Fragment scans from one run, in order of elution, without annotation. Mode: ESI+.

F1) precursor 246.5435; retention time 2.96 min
98.9757,31 118.9152,30 136.0606,100 136.9323,20 144.9821,20 177.0080,20 178.9452,21 182.9704,70 200.9833,50 204.9785,19 207.0193,19 210.9576,18 218.9910,20 226.0384,29

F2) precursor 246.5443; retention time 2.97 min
97.0264,62 117.9817,14 136.0617,100 136.9291,45 148.0377,13 154.9398,16 158.9733,15 164.9632,20 187.9406,13 200.9840,13 204.0272,14 204.9661,15 209.7859,16 218.9876,15

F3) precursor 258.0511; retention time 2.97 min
97.0261,31 98.9741,25 132.9586,32 136.0604,100 136.9318,14 150.9658,20 155.9759,36 164.9629,26 173.9834,57 182.9715,49 200.9793,14 226.0415,16 236.0235,18 247.0467,20

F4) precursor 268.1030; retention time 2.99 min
97.0261,6 136.0607,100 137.0647,10 137.1409,8 152.0674,14 154.9397,5 162.0207,7 164.9613,9 165.0347,6 212.0342,9 221.0096,6 234.9174,7 247.0037,7 268.1022,64

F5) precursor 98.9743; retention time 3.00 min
80.0385,3 82.9959,12 87.0034,17 96.0076,6 98.9749,100

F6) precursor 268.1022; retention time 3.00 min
119.0324,7 136.0612,100 137.0648,6 138.0552,7 154.9806,6 166.0926,6 171.0315,7 185.9832,10 193.0143,14 207.0269,7 234.0412,6 235.1409,6 244.9436,7 268.1019,38

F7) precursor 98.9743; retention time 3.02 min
87.0052,11 90.0044,7 92.9986,4 98.9753,100

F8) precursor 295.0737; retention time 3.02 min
86.0980,5 97.0274,27 112.0497,56 113.0529,3 130.0495,3 132.9555,3 135.0277,6 140.0482,3 152.0567,100 153.0584,7 191.9886,3 244.1496,3 248.0106,3 295.0746,3

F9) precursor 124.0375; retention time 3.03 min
83.0601,4 84.0790,6 124.0378,100

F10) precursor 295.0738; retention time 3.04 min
97.0266,32 112.0490,77 113.0548,3 135.0281,5 136.0319,3 152.0557,100 153.0578,7 161.0804,2 174.9682,2 175.1179,4 208.9917,2 227.0775,4 233.9724,3 250.9945,2

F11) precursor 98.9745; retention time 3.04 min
87.0024,10 98.9751,100

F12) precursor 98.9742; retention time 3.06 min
77.9986,13 88.0072,6 89.9497,7 98.9745,100

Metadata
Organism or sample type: Mus musculus
Mass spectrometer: Bruker impact HD (Q-TOF)
Preparation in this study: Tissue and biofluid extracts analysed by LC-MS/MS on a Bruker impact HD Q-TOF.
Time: embryonic day 17.5
Data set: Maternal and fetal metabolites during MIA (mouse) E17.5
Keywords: Microbiome, pregnancy, fetomaternal
MassIVE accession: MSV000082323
